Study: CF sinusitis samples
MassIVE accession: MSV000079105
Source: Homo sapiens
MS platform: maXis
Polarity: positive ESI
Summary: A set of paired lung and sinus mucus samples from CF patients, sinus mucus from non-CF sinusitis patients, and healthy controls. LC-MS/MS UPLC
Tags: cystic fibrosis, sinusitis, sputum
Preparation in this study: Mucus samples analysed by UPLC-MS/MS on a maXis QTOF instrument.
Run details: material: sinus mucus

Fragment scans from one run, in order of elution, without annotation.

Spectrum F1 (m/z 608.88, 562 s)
135.00	26;
198.95	26;
200.95	100;
201.95	29;
226.95	49;
235.13	27;
265.97	25;
268.96	30;
270.98	62;
317.15	32;
336.93	30;
340.18	29;
341.27	26;
346.30	32;
454.86	36;
466.82	30;
495.85	30;
564.77	35

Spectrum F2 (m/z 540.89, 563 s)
153.06	30;
158.09	31;
158.96	52;
200.96	100;
203.00	29;
240.91	31;
248.25	27;
249.09	27;
286.31	34;
322.87	27;
323.86	28;
356.87	29;
382.19	27;
403.31	33;
520.60	35;
537.57	31;
539.38	30;
540.85	29

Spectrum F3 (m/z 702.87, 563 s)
158.96	10;
184.07	100;
200.96	14;
226.95	53;
243.94	10;
261.26	10;
306.28	10;
308.31	10;
339.30	9;
362.93	33;
407.85	10;
409.77	10;
430.94	13;
467.40	9;
476.87	10;
563.54	14;
667.37	10;
670.39	10

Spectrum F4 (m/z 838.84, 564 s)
184.07	85;
187.12	40;
205.10	30;
208.00	48;
226.96	31;
243.17	40;
265.96	30;
362.93	100;
363.94	30;
430.92	96;
472.70	26;
475.19	32;
534.34	26;
566.90	29;
592.81	28;
664.27	37;
736.26	33;
769.59	31

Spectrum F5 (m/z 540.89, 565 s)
83.73	20;
135.01	19;
136.01	21;
158.96	25;
200.96	100;
217.08	23;
226.95	21;
240.92	19;
266.14	22;
270.98	41;
284.28	20;
324.88	28;
348.90	21;
422.82	23;
431.28	26;
471.26	24;
538.30	30;
541.28	23

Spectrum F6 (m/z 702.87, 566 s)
134.09	16;
157.12	19;
184.07	73;
185.08	18;
193.62	24;
213.11	18;
226.95	48;
227.96	20;
253.11	17;
276.43	26;
301.90	18;
346.90	19;
362.93	84;
430.92	100;
563.54	18;
631.33	20;
669.99	22;
673.92	17

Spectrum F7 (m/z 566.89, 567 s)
140.96	13;
158.96	94;
159.96	11;
226.95	100;
227.96	14;
228.96	13;
235.14	12;
240.27	11;
252.10	10;
294.97	15;
301.18	10;
322.89	11;
359.17	14;
390.86	18;
407.57	11;
425.82	13;
521.59	11;
565.35	15

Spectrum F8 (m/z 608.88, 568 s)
138.07	18;
147.98	19;
158.97	15;
163.06	18;
191.77	24;
200.95	100;
215.12	17;
249.16	19;
258.89	16;
268.94	15;
270.98	19;
322.86	20;
336.93	47;
398.88	16;
439.32	19;
445.08	15;
473.82	17;
527.41	15

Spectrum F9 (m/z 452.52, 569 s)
181.09	6;
182.95	12;
214.26	9;
226.25	10;
230.93	5;
271.14	12;
302.20	6;
302.89	5;
320.90	9;
324.87	3;
408.47	11;
413.27	5;
445.66	7;
452.52	100;
452.62	10

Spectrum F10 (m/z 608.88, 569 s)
135.01	13;
172.12	17;
200.95	100;
203.05	14;
233.82	17;
270.98	30;
336.93	27;
354.24	14;
362.92	13;
390.86	13;
393.26	12;
409.96	12;
458.85	12;
532.80	19;
533.30	17;
541.12	13;
574.34	17;
585.79	13

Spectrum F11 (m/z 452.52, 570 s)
217.94	4;
228.28	6;
230.93	7;
237.02	5;
247.12	5;
249.15	5;
256.30	4;
266.11	6;
368.35	5;
387.17	7;
398.14	6;
404.28	4;
407.20	9;
408.45	7;
437.21	6;
452.25	4;
452.52	100;
452.90	5

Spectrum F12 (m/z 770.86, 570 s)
158.96	28;
163.12	14;
184.07	100;
185.08	23;
224.81	12;
226.95	65;
287.16	12;
294.94	17;
362.93	44;
410.57	15;
413.27	18;
414.85	11;
420.88	12;
432.92	13;
630.58	13;
709.49	23;
710.52	21;
768.58	15

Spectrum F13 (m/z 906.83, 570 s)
100.96	32;
158.96	32;
184.07	36;
226.96	53;
243.07	32;
294.95	39;
307.14	37;
362.93	44;
381.32	34;
422.88	32;
430.92	100;
431.93	40;
498.90	38;
589.79	37;
634.89	39;
762.81	34;
903.56	36;
906.75	31

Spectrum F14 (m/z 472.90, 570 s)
116.05	86;
135.00	100;
158.97	63;
200.96	71;
202.96	98;
226.95	65;
227.96	76;
239.02	79;
240.91	68;
249.08	82;
268.01	92;
302.90	65;
372.18	97;
417.36	94;
430.84	73;
470.78	92;
471.22	61;
473.20	79

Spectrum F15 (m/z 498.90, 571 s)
90.98	7;
135.00	14;
139.05	10;
158.96	100;
159.97	20;
193.09	15;
226.95	57;
227.95	11;
255.23	9;
299.93	6;
322.87	7;
362.85	5;
390.88	11;
390.92	9;
413.38	9;
422.83	11;
497.23	7;
497.37	12

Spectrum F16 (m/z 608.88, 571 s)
123.04	11;
200.95	100;
211.09	12;
216.93	15;
226.95	21;
243.03	10;
265.97	11;
294.93	10;
306.20	11;
316.06	10;
336.93	13;
379.91	11;
423.85	11;
476.23	13;
528.85	15;
579.91	13;
606.41	11;
608.50	13

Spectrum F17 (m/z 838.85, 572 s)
133.08	25;
184.07	53;
226.95	80;
294.94	25;
309.17	27;
362.63	24;
362.93	100;
421.28	28;
423.75	24;
430.92	83;
434.90	23;
498.90	59;
589.77	25;
623.80	26;
626.78	25;
695.63	24;
768.63	24;
771.63	25

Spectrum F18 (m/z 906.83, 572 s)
226.95	100;
362.92	46;
363.93	50;
404.00	41;
430.92	91;
431.39	46;
498.90	99;
566.89	95;
567.88	41;
568.85	46;
596.74	43;
706.85	52;
726.74	44;
763.24	61;
768.61	46;
773.52	47;
838.88	43;
873.61	46

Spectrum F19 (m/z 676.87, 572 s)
140.14	18;
141.99	18;
184.07	100;
185.08	18;
194.12	16;
200.96	26;
202.96	22;
226.95	34;
294.94	17;
336.93	81;
404.92	62;
406.94	19;
462.38	17;
473.91	26;
475.93	21;
515.89	17;
535.27	19;
550.19	16

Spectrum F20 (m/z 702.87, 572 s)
93.07	12;
94.07	12;
123.04	13;
158.96	26;
184.07	34;
226.95	100;
233.13	12;
288.92	13;
314.88	12;
329.66	12;
339.31	11;
362.93	28;
364.25	13;
430.92	22;
498.79	12;
510.83	11;
516.48	12;
700.30	16

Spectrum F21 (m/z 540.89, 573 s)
132.99	27;
135.00	27;
158.96	29;
200.96	100;
201.96	31;
227.09	30;
235.13	25;
251.09	31;
288.89	22;
310.92	25;
337.06	23;
370.20	25;
405.25	23;
506.83	31;
538.63	25;
538.78	25;
539.30	25;
539.34	25

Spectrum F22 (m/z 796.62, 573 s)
184.08	100;
226.95	38;
315.00	16;
430.92	17;
452.51	18;
459.24	16;
502.88	17;
591.83	18;
613.76	16;
654.54	16;
726.55	16;
737.55	35;
738.47	26;
738.59	23;
739.50	17;
794.61	27;
796.55	19;
796.62	38

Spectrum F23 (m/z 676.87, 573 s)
107.96	12;
133.09	16;
137.06	15;
158.97	16;
184.08	100;
185.08	21;
186.12	14;
200.95	31;
226.97	18;
283.29	14;
287.97	12;
300.88	12;
336.93	25;
338.93	12;
393.33	12;
404.92	13;
446.93	13;
458.84	12

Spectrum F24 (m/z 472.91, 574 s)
129.98	49;
135.00	87;
151.08	41;
158.96	87;
172.12	52;
200.95	100;
203.54	38;
209.08	62;
221.23	56;
224.94	42;
269.15	39;
312.88	40;
321.86	42;
322.86	37;
338.84	44;
359.22	47;
362.68	39;
414.24	54

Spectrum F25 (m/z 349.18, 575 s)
136.11	34;
142.96	45;
179.07	28;
184.08	24;
198.11	26;
349.18	100

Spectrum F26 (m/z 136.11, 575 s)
48.08	11;
91.06	10;
93.07	19;
94.07	8;
95.07	7;
106.07	48;
107.07	7;
108.08	22;
108.36	10;
110.07	11;
118.06	9;
120.08	88;
121.09	100;
121.23	12;
122.09	17;
125.08	14;
134.10	50;
136.11	55

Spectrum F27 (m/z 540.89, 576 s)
129.99	33;
135.01	33;
149.03	21;
158.96	21;
162.95	26;
200.95	100;
226.95	27;
257.31	33;
270.97	22;
310.93	22;
322.88	26;
420.28	26;
499.28	22;
505.82	22;
536.11	24;
537.62	22;
538.58	23;
538.89	22

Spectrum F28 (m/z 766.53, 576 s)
184.07	94;
200.95	40;
226.95	95;
230.93	43;
270.98	40;
362.93	46;
378.34	42;
399.05	40;
550.80	46;
563.55	44;
638.45	100;
650.30	44;
697.53	57;
698.53	48;
705.48	44;
709.52	64;
710.51	50;
761.72	43

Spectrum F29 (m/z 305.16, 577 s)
75.64	20;
186.13	37;
199.00	52;
212.24	42;
213.23	42;
244.28	13;
258.00	8;
272.17	14;
305.16	100;
305.21	35

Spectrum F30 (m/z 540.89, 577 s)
115.08	23;
129.99	20;
135.00	28;
137.05	21;
178.05	21;
200.95	100;
203.00	24;
265.96	26;
312.45	20;
336.92	20;
357.20	29;
371.27	18;
420.84	19;
490.80	18;
499.26	20;
502.50	24;
538.55	20;
538.62	27

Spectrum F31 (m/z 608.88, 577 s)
129.99	8;
158.96	10;
200.95	100;
226.95	9;
227.95	10;
253.15	8;
265.97	9;
267.17	9;
270.98	9;
306.28	9;
308.91	9;
332.18	10;
336.93	8;
340.35	8;
378.92	9;
444.04	13;
605.33	8;
606.46	9

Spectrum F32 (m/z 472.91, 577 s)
158.97	29;
197.09	37;
200.96	100;
201.04	24;
226.95	25;
249.16	24;
254.09	41;
268.97	27;
270.98	26;
283.12	34;
286.04	42;
293.03	37;
337.19	25;
420.86	27;
441.32	28;
470.28	40;
473.20	23;
473.25	33

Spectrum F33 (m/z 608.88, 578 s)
129.99	10;
135.00	9;
158.97	22;
159.97	8;
200.95	100;
216.92	9;
226.95	16;
265.96	9;
270.98	21;
271.96	11;
355.22	10;
357.16	9;
406.82	8;
499.01	9;
571.85	13;
587.95	10;
606.68	8;
606.72	8

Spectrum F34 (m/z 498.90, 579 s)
90.98	11;
140.95	10;
146.98	12;
158.96	100;
226.95	50;
227.96	8;
241.91	9;
273.14	9;
284.15	10;
300.89	8;
301.88	8;
322.88	7;
329.18	7;
343.26	9;
364.18	11;
456.32	8;
497.38	10;
498.51	10

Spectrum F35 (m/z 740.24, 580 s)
184.08	62;
200.95	58;
226.95	42;
241.14	28;
259.18	27;
336.92	30;
381.29	49;
384.82	28;
407.96	31;
603.55	27;
683.50	38;
697.43	27;
699.21	100;
700.22	32;
701.21	67;
738.55	37;
740.02	27;
740.60	28

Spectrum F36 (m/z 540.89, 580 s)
132.98	15;
135.01	16;
158.97	15;
200.95	100;
201.07	21;
226.95	33;
239.08	15;
282.32	13;
310.92	14;
329.22	13;
367.17	16;
407.11	14;
446.90	15;
448.84	16;
521.55	13;
537.59	13;
538.58	17;
538.79	15

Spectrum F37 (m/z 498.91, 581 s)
90.98	7;
128.14	8;
137.07	9;
158.97	100;
193.09	16;
222.91	8;
226.95	51;
242.91	10;
249.15	8;
252.91	7;
298.91	12;
300.91	9;
322.87	10;
362.85	9;
390.84	7;
408.82	9;
499.27	11;
499.30	9

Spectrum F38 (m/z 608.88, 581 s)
135.00	32;
146.99	12;
197.98	12;
200.95	100;
205.19	12;
251.11	12;
270.98	12;
335.19	14;
336.93	21;
378.91	12;
390.86	13;
412.84	13;
446.89	12;
488.85	11;
563.77	12;
574.75	13;
576.84	13;
606.40	22

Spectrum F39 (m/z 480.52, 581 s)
140.96	13;
144.93	20;
158.96	18;
200.95	12;
228.23	24;
234.08	11;
240.92	10;
256.26	26;
284.30	10;
340.30	10;
350.98	14;
352.97	11;
371.31	12;
376.17	11;
416.33	12;
478.52	10;
480.25	19;
480.51	100

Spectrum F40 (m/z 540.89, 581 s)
124.58	26;
129.99	22;
135.00	25;
135.05	27;
158.96	46;
200.95	100;
245.12	22;
270.98	27;
294.95	18;
311.24	17;
311.93	18;
323.87	19;
332.89	22;
336.93	22;
344.01	22;
502.50	53;
503.50	21;
538.60	26

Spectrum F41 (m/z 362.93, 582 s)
111.10	25;
158.97	100;
227.97	17;
230.06	18;
232.06	23;
234.43	11;
240.05	21;
268.29	15;
283.88	15;
300.89	12;
305.17	23;
307.26	5;
320.34	14;
321.15	20;
346.21	16;
363.24	37

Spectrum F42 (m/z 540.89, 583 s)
135.01	35;
200.95	100;
226.95	23;
228.96	22;
244.92	23;
264.26	21;
270.98	18;
292.90	17;
310.93	20;
362.86	22;
398.30	25;
447.92	19;
457.36	26;
479.38	17;
514.81	23;
520.32	21;
537.62	18;
538.65	19

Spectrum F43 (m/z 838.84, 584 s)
135.00	30;
158.96	29;
213.96	29;
226.95	73;
276.94	33;
360.34	35;
362.93	61;
430.92	100;
439.14	26;
626.31	27;
693.69	34;
702.56	27;
749.51	28;
768.56	43;
769.60	33;
776.60	40;
836.63	29;
836.70	28

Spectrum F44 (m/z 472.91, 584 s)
123.04	23;
129.99	21;
135.00	15;
158.96	15;
165.07	15;
172.12	25;
200.95	100;
226.95	19;
254.12	20;
265.96	28;
270.98	49;
336.94	20;
337.90	16;
363.24	26;
390.87	16;
420.86	18;
466.88	17;
471.32	15

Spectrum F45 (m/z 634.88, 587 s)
90.98	9;
129.99	9;
156.13	7;
158.96	55;
159.97	8;
182.46	10;
205.78	11;
226.95	100;
227.96	10;
253.11	9;
279.12	9;
294.94	7;
303.16	8;
342.22	7;
362.93	8;
364.93	7;
366.90	8;
516.30	9

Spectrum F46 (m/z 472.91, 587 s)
132.99	30;
135.00	100;
173.09	23;
200.95	58;
201.95	23;
225.11	28;
226.96	20;
249.15	24;
320.90	30;
325.13	23;
425.33	25;
444.82	26;
448.10	22;
456.00	21;
470.27	27;
470.32	24;
470.40	24;
471.35	24

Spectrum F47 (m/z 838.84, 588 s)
146.99	31;
184.08	36;
185.07	26;
208.00	26;
226.95	88;
228.36	29;
362.93	100;
430.91	79;
430.97	29;
498.90	43;
502.51	36;
550.83	30;
566.91	37;
608.79	32;
638.48	28;
660.76	43;
770.92	28;
771.33	28

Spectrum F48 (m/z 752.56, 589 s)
184.07	12;
200.96	21;
203.18	17;
226.96	13;
242.20	11;
245.07	10;
333.15	12;
352.90	12;
361.28	100;
362.28	18;
392.30	11;
397.24	11;
549.82	13;
563.37	10;
640.76	10;
682.35	10;
709.38	25;
710.37	13

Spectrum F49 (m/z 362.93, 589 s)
71.04	45;
90.98	33;
97.06	23;
141.92	4;
158.97	100;
176.97	27;
190.99	28;
226.95	21;
229.14	28;
230.06	31;
284.11	28;
358.33	21;
361.36	31;
362.54	31;
362.60	16;
362.72	14;
363.24	35

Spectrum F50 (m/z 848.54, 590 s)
144.08	18;
158.97	16;
164.62	19;
226.95	25;
371.30	16;
430.91	21;
439.07	15;
491.31	15;
502.33	13;
505.07	13;
640.74	13;
651.76	13;
721.46	21;
780.56	100;
781.57	65;
782.57	21;
814.53	14;
846.54	15

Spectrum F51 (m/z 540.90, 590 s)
135.00	56;
181.10	34;
200.96	100;
203.15	28;
226.95	58;
265.96	28;
270.98	33;
336.93	85;
399.25	25;
404.92	31;
434.89	25;
448.86	40;
458.84	26;
470.88	26;
502.49	58;
503.48	25;
537.58	30;
537.62	33

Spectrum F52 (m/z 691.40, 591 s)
173.10	7;
216.93	10;
226.95	26;
268.94	6;
329.26	7;
336.93	6;
352.90	11;
353.09	5;
362.33	7;
363.92	5;
378.91	6;
466.53	10;
466.88	7;
490.86	6;
644.91	7;
689.44	5;
691.40	100;
691.49	9

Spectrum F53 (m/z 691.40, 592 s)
150.98	21;
184.08	33;
200.95	50;
209.11	20;
216.92	37;
238.20	22;
257.13	24;
336.93	21;
338.89	21;
362.97	23;
407.93	32;
420.88	21;
534.83	21;
553.95	24;
569.27	29;
570.77	20;
691.40	100;
691.57	22

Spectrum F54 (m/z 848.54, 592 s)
179.06	17;
226.95	35;
339.16	21;
437.19	15;
464.36	18;
465.23	18;
508.93	15;
540.32	14;
602.83	20;
663.46	15;
668.76	16;
676.74	15;
686.81	17;
691.81	16;
780.56	100;
781.56	38;
782.57	23;
787.52	15

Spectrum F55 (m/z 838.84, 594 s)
158.96	19;
163.10	20;
184.07	27;
199.11	21;
200.95	35;
226.95	72;
239.96	24;
288.92	19;
294.93	24;
309.91	23;
362.93	96;
379.91	18;
430.92	100;
498.91	41;
566.89	18;
640.86	27;
724.93	20;
768.61	19

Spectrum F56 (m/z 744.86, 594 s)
135.01	23;
184.07	100;
200.95	34;
209.08	24;
226.95	50;
265.97	34;
336.93	67;
381.30	29;
389.33	23;
404.92	37;
430.91	30;
472.91	39;
556.30	23;
603.53	43;
620.80	25;
683.50	26;
708.45	26;
742.57	24

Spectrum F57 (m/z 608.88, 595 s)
106.95	11;
135.01	23;
200.95	100;
242.93	12;
246.96	10;
265.96	13;
270.98	12;
281.13	13;
298.92	13;
308.91	10;
312.88	11;
315.91	11;
336.92	13;
378.93	10;
446.90	11;
466.87	13;
556.83	11;
586.66	10

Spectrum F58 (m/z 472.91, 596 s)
121.07	25;
123.04	50;
129.99	32;
132.99	47;
135.00	37;
146.98	43;
183.04	50;
197.97	36;
200.95	100;
209.11	32;
308.91	31;
336.16	32;
356.23	26;
375.25	48;
426.28	26;
469.56	46;
470.53	40;
471.33	35

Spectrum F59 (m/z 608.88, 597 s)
135.01	16;
156.14	18;
190.08	15;
200.95	100;
226.95	15;
244.97	13;
266.98	14;
270.99	17;
336.93	24;
340.37	19;
405.27	13;
420.87	13;
486.25	15;
495.57	13;
566.44	14;
606.39	13;
606.69	15;
606.90	17

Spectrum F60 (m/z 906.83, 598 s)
146.09	48;
226.96	69;
270.96	42;
283.02	40;
294.94	92;
362.93	73;
430.92	100;
498.91	49;
499.91	54;
566.89	40;
704.89	45;
718.25	40;
732.28	51;
761.78	51;
768.60	39;
769.81	45;
772.53	38;
780.61	38

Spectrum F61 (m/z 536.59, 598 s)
129.99	25;
136.11	18;
158.96	13;
164.08	18;
192.03	15;
192.93	13;
197.98	17;
200.96	17;
208.09	17;
226.95	15;
284.29	13;
450.33	15;
463.24	15;
533.34	17;
536.34	13;
536.41	14;
536.58	100;
536.59	73

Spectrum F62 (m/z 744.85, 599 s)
158.96	23;
184.08	100;
200.96	72;
226.96	43;
268.94	28;
270.98	22;
272.17	21;
310.20	22;
336.93	55;
373.13	24;
401.95	21;
404.92	43;
448.91	28;
482.32	21;
603.54	35;
655.76	21;
742.57	42;
744.61	26

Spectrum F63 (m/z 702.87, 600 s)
109.10	6;
158.96	40;
184.07	12;
213.11	7;
226.95	100;
240.97	6;
279.28	8;
285.13	6;
294.94	13;
339.29	10;
362.23	6;
362.93	25;
431.92	6;
439.16	5;
589.86	6;
670.89	6;
699.47	7;
703.00	6

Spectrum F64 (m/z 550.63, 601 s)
111.00	15;
137.06	13;
162.95	13;
198.98	15;
222.10	12;
226.95	17;
276.94	17;
283.01	15;
298.93	16;
313.18	15;
366.86	18;
366.90	13;
484.29	12;
506.23	16;
547.39	14;
550.55	14;
550.63	100;
550.81	16

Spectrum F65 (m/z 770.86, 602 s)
158.96	9;
184.07	41;
226.95	100;
235.13	8;
294.94	12;
353.27	8;
362.93	52;
363.92	7;
430.91	17;
431.38	8;
481.24	7;
541.88	8;
630.54	8;
666.74	9;
709.51	8;
711.55	8;
731.50	10;
768.59	13

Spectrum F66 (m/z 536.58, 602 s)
129.99	17;
135.01	16;
150.12	17;
158.96	17;
197.98	18;
216.92	16;
221.96	16;
225.05	23;
226.95	17;
257.27	17;
265.96	18;
298.92	16;
336.93	16;
347.10	16;
533.85	20;
536.32	16;
536.59	98;
536.61	100

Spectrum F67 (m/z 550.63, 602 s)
123.94	27;
151.15	20;
242.92	24;
294.94	28;
298.92	21;
300.87	26;
308.91	22;
313.18	52;
345.18	20;
352.92	24;
366.93	34;
383.20	21;
476.21	28;
496.51	22;
535.06	21;
542.83	29;
547.84	34;
550.63	100

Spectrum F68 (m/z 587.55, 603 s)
55.97	9;
108.96	11;
175.95	10;
221.15	9;
226.95	17;
249.16	10;
266.17	10;
315.95	13;
317.16	9;
370.21	9;
386.17	9;
405.81	10;
412.81	9;
451.41	13;
580.82	9;
587.42	10;
587.55	100;
587.61	20

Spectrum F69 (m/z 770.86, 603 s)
107.96	14;
146.00	16;
184.08	95;
215.18	13;
226.95	100;
265.96	13;
294.24	14;
294.94	18;
339.28	14;
362.93	88;
430.92	41;
463.24	13;
471.96	16;
498.90	15;
560.82	13;
709.56	18;
731.50	18;
768.60	16

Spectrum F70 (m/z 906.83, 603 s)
149.14	23;
226.95	100;
244.17	19;
304.07	18;
361.95	19;
362.93	43;
426.45	18;
430.92	50;
430.96	23;
480.93	19;
498.91	42;
498.95	20;
566.90	25;
581.50	18;
599.50	36;
600.51	25;
769.58	19;
776.78	21

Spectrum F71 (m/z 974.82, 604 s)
158.97	35;
226.95	38;
271.00	33;
326.98	39;
362.93	48;
413.18	37;
430.92	100;
458.84	39;
484.09	45;
498.90	35;
566.89	55;
568.89	60;
693.80	35;
702.87	42;
767.80	38;
797.74	36;
842.77	32;
845.71	32

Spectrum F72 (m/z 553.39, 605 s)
158.96	25;
216.92	50;
221.12	34;
226.95	39;
253.13	32;
282.31	28;
283.26	33;
283.31	34;
301.10	25;
312.17	27;
313.18	80;
314.19	27;
349.17	33;
464.52	29;
508.54	33;
550.63	100;
550.92	31;
551.34	32

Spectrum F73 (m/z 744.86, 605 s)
102.09	19;
184.07	64;
200.95	77;
226.96	30;
242.93	20;
268.96	21;
270.98	19;
336.93	100;
337.93	23;
338.96	21;
401.94	24;
404.92	46;
469.93	19;
504.40	21;
559.51	19;
603.53	20;
675.52	19;
701.21	20

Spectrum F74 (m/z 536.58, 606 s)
90.98	17;
107.96	12;
129.99	14;
158.97	14;
197.98	37;
226.95	28;
261.37	11;
265.96	24;
270.32	13;
308.91	17;
357.11	15;
366.92	13;
367.15	21;
499.92	16;
534.01	20;
536.33	13;
536.58	100;
536.62	80
